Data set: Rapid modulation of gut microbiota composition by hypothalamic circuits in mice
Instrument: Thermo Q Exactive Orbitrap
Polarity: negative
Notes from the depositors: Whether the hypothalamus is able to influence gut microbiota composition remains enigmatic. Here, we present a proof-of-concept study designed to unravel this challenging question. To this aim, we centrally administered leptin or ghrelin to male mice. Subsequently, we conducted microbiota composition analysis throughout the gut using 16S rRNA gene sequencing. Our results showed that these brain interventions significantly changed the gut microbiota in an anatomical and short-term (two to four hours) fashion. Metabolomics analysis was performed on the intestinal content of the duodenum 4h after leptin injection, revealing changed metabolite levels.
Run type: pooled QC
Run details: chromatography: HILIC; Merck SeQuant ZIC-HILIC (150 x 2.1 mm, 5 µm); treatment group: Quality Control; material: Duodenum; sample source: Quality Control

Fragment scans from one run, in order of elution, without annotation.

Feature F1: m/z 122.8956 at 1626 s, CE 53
strong (>30%): 51.3296 61.4419 80.9382 91.9938 94.2808 122.8952

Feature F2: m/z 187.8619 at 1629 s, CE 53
strong (>30%): 61.9884 141.8694 159.8800
medium (5-30%): 187.8619

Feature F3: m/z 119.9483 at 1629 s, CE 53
strong (>30%): 61.9883
weak (<5%): 91.9899

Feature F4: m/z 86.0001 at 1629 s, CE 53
strong (>30%): 86.0002
medium (5-30%): 59.8178 62.7857 68.6239

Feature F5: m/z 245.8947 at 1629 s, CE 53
strong (>30%): 61.9883

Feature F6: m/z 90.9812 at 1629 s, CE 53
strong (>30%): 65.2663 73.3191

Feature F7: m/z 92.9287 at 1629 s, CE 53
strong (>30%): 65.0147 69.9033 70.8909 83.0922 92.9292

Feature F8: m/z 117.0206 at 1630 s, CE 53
strong (>30%): 73.0297 91.9901 99.9269
medium (5-30%): 80.0965

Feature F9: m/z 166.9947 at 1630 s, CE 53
strong (>30%): 68.9959
medium (5-30%): 58.9590 68.0073 68.9926 155.8488

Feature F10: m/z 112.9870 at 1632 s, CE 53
strong (>30%): 68.9958
weak (<5%): 112.9868

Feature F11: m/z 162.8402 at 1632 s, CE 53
strong (>30%): 162.8406
medium (5-30%): 61.9883
weak (<5%): 91.8760 91.9904

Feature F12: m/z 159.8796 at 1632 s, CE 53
strong (>30%): 61.9883 141.8693 159.8799
medium (5-30%): 54.0315 142.9658

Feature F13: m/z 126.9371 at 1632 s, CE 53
strong (>30%): 82.9465
medium (5-30%): 53.0556 91.9917

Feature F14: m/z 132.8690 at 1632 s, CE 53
strong (>30%): 68.9958 115.0050 132.8692
medium (5-30%): 71.0140 78.9596 84.9759 91.9895 91.9945 112.9871 115.8466

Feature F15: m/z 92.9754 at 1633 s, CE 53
strong (>30%): 61.9794 65.0145

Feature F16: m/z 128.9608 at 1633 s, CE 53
strong (>30%): 84.9438
medium (5-30%): 52.6813 57.2595 57.8302 58.2943 76.9987 81.4534 91.9918 105.3779

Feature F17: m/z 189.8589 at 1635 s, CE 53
strong (>30%): 61.9883 143.8664 161.8770
medium (5-30%): 189.8587

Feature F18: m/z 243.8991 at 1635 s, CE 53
strong (>30%): 61.9883
medium (5-30%): 243.8996
weak (<5%): 89.9265

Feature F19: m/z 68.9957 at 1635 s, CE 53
strong (>30%): 52.9480 65.8016

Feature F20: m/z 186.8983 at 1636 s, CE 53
strong (>30%): 61.9883 122.8958
medium (5-30%): 186.8993
weak (<5%): 164.8074

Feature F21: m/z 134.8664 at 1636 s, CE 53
strong (>30%): 92.0261 134.8666
medium (5-30%): 52.9787 65.0145 66.0100 91.9924

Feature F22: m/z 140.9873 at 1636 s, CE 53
strong (>30%): 50.4389 51.8141 63.0257 68.3485 74.1960 78.7504 91.9902

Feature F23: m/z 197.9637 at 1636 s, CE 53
strong (>30%): 61.9883
medium (5-30%): 68.9957 91.9920 103.9213

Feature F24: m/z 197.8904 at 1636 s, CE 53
strong (>30%): 61.9884
medium (5-30%): 68.9959 91.9910 134.0558 162.8410 187.1873

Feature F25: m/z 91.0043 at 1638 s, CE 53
strong (>30%): 57.2706 62.5271 66.1168 68.8156 72.2029 86.0719

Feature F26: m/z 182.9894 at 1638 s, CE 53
strong (>30%): 68.9958
medium (5-30%): 112.9871

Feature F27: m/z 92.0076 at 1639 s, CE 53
strong (>30%): 53.6731 59.9616

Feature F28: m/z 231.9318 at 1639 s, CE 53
strong (>30%): 61.9883
medium (5-30%): 99.9268 115.9222
weak (<5%): 130.9475 146.9689

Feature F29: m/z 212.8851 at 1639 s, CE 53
strong (>30%): 61.9884 120.9004
medium (5-30%): 152.0227 184.9032

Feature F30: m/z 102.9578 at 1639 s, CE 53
strong (>30%): 50.0748 52.1403 56.3518 61.9884

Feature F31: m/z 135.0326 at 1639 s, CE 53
strong (>30%): 65.0146 92.0262 135.0324
medium (5-30%): 64.9266 72.9951 89.0250

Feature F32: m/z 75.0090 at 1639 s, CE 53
strong (>30%): 75.0090
medium (5-30%): 52.9256 54.1196 58.2576 59.8770

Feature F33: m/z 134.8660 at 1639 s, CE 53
strong (>30%): 65.0146 92.0262 134.8666
medium (5-30%): 63.9000 66.0096 82.0401 89.0252 91.9904

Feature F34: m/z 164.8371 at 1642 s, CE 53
strong (>30%): 164.8374
medium (5-30%): 56.3499 129.7082
weak (<5%): 70.2780 76.7608 78.9603 115.4393 143.8690

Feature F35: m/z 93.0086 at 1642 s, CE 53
strong (>30%): 65.0144 93.0103
medium (5-30%): 60.0728

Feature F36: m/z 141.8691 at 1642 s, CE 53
strong (>30%): 76.3460 90.1625 118.4645 127.7282 141.8697

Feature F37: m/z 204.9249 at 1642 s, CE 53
strong (>30%): 61.9883
medium (5-30%): 177.5977 196.7482
weak (<5%): 50.2836 53.8140 87.1771

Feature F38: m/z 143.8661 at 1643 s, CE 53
strong (>30%): 60.9288 61.9583 91.9930 102.0600

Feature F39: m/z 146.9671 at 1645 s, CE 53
strong (>30%): 61.9883

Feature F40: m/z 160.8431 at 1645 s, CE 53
strong (>30%): 160.8434
weak (<5%): 64.9760 91.9908 101.8645

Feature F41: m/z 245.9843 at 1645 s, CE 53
strong (>30%): 61.9883

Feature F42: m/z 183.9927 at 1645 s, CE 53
strong (>30%): 68.9958 69.9992
medium (5-30%): 57.9757 91.9925 112.9871 113.9901

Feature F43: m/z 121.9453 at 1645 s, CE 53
strong (>30%): 61.9883
weak (<5%): 52.3402 61.7130 69.0950 85.0752 100.8385 112.8218

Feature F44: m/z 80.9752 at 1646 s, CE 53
strong (>30%): 62.0881 68.8035 77.5582

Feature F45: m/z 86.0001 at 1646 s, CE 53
strong (>30%): 61.1376 73.4987 75.1775

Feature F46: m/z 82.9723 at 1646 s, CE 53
strong (>30%): 63.9511 71.7089

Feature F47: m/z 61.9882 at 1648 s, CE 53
strong (>30%): 61.9883

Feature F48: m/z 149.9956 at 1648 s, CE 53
strong (>30%): 79.8384 82.4241 104.8264 106.0065 107.3036 147.9666 149.9961
medium (5-30%): 50.6745 51.5597 54.3653 61.2223 62.1214

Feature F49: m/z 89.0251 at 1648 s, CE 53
strong (>30%): 89.0250
weak (<5%): 54.6686

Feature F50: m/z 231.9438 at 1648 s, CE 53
strong (>30%): 61.9884
medium (5-30%): 91.9914 99.9269
weak (<5%): 60.0595 74.8802 134.1402 146.9680 160.0594

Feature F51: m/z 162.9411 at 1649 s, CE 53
strong (>30%): 61.9883
medium (5-30%): 50.4860 58.4925 101.2793 150.6558

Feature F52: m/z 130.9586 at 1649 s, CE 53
strong (>30%): 52.1304 53.7026 56.5462 61.9882 79.1503 80.8196 91.9895 106.9599 123.4939

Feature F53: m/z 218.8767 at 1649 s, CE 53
strong (>30%): 61.9884 154.9489
medium (5-30%): 55.9073 68.9960 70.9494 75.8937 75.9985 91.9925 174.2220 193.7782 203.8054

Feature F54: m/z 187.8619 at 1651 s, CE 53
strong (>30%): 61.9883 141.8695 159.8800
medium (5-30%): 187.8622

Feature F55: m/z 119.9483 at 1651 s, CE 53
strong (>30%): 61.9883
weak (<5%): 91.9925

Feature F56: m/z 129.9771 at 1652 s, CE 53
strong (>30%): 61.9883
weak (<5%): 91.9925

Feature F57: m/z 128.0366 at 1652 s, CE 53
strong (>30%): 91.9910 128.0370
medium (5-30%): 102.0775

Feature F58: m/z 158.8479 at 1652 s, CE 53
strong (>30%): 78.6936 91.9914 132.5191 158.8484
medium (5-30%): 151.4324

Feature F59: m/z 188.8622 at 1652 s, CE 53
strong (>30%): 61.9884
medium (5-30%): 88.0828 91.9893 124.8925 141.8700 142.8700 160.8817 184.9457 188.8635

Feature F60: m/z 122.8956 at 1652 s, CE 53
strong (>30%): 83.3253 94.3044 111.0149

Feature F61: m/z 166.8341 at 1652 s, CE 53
strong (>30%): 68.9958 166.8343
medium (5-30%): 54.9835 89.0513 89.9278 91.9905 99.8609 163.0734

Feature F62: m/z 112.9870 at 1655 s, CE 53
strong (>30%): 68.9959
weak (<5%): 112.9872

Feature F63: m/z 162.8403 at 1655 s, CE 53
strong (>30%): 162.8406
medium (5-30%): 61.9883
weak (<5%): 91.9903 142.0335

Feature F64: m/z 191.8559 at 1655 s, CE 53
strong (>30%): 61.9883 145.8637 163.8741
medium (5-30%): 191.8563
weak (<5%): 63.9925 66.0100 80.8726 91.9920 102.9815 143.8670

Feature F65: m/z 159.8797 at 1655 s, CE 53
strong (>30%): 61.9883 141.8697 159.8801
medium (5-30%): 59.9462 67.0769 82.9014 91.9918

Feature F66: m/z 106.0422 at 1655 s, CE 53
strong (>30%): 52.2857 53.5952 60.4717 62.6268 64.4796 72.8705 76.2511 76.8515

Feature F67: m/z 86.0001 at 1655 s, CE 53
strong (>30%): 86.0001
medium (5-30%): 55.3556 60.8328 66.7176 69.1760 77.3750 81.3486

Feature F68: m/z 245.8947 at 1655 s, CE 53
strong (>30%): 61.9883

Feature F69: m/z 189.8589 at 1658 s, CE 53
strong (>30%): 61.9883 143.8665 161.8771
medium (5-30%): 189.8592

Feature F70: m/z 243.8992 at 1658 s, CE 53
strong (>30%): 61.9883
weak (<5%): 89.9265 243.8991

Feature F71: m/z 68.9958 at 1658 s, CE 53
strong (>30%): 60.5768

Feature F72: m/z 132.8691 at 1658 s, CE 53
strong (>30%): 68.9958 132.8691
medium (5-30%): 71.0144 91.9890 91.9936 112.9876 113.0704 115.0056

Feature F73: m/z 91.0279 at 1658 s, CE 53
strong (>30%): 51.9489 61.6295 72.3883 87.6292

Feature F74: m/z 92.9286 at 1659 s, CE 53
strong (>30%): 65.0146 68.9638 75.9857 92.9290

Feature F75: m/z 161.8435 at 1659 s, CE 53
strong (>30%): 143.8662
medium (5-30%): 61.9883 67.9609 91.9889 107.8889 131.8728 161.8441

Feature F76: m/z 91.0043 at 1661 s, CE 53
strong (>30%): 57.9447 63.4863 70.5830 73.2554 81.8852 84.5499

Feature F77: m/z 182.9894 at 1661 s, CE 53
strong (>30%): 68.9959
medium (5-30%): 112.9871

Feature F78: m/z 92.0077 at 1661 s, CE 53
strong (>30%): 51.8962 57.3673 61.5710 63.4358 67.5745 70.2149

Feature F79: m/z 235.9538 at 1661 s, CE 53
strong (>30%): 61.9884
weak (<5%): 54.7003 57.2588 57.2791 62.7580 63.7144 65.9584 176.4168 181.6246

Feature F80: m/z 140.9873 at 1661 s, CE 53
strong (>30%): 55.2211 55.7800 79.0968 90.1392 96.3781 105.2688

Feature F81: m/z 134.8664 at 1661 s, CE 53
strong (>30%): 92.0259 134.8664
medium (5-30%): 53.0713 65.0144 66.0097 91.9930

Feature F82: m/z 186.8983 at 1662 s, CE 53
strong (>30%): 61.9883 122.8957
medium (5-30%): 186.8987
weak (<5%): 136.9201

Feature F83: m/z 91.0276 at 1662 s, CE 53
strong (>30%): 52.4635 55.4235 59.0579 62.2871 64.1838 68.0071 69.2726 76.1407 82.8618

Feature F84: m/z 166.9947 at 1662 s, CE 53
strong (>30%): 68.9958
medium (5-30%): 92.0344 97.8981 119.9293

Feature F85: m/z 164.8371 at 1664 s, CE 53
strong (>30%): 164.8375
medium (5-30%): 61.9884 78.9594 91.0626 91.9916
weak (<5%): 158.9811

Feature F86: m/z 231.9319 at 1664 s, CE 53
strong (>30%): 61.9883
medium (5-30%): 99.9269
weak (<5%): 71.8797 146.9673

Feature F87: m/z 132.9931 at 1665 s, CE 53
strong (>30%): 68.9958
medium (5-30%): 71.0140 112.9871 115.0048

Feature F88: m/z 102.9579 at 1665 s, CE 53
strong (>30%): 54.9981 59.0138 61.9883 91.9896
medium (5-30%): 56.0238

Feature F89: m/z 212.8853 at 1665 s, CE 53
strong (>30%): 61.9884 120.9005
medium (5-30%): 61.7065 64.1381 68.8313 92.4696 132.6101 172.3327 184.9030

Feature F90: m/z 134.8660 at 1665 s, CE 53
strong (>30%): 92.0262 134.8669
medium (5-30%): 65.0147 89.0254 91.9906

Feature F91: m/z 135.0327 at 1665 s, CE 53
strong (>30%): 65.0146 92.0262 135.0325
medium (5-30%): 66.0098 89.0251 116.8522 120.8700
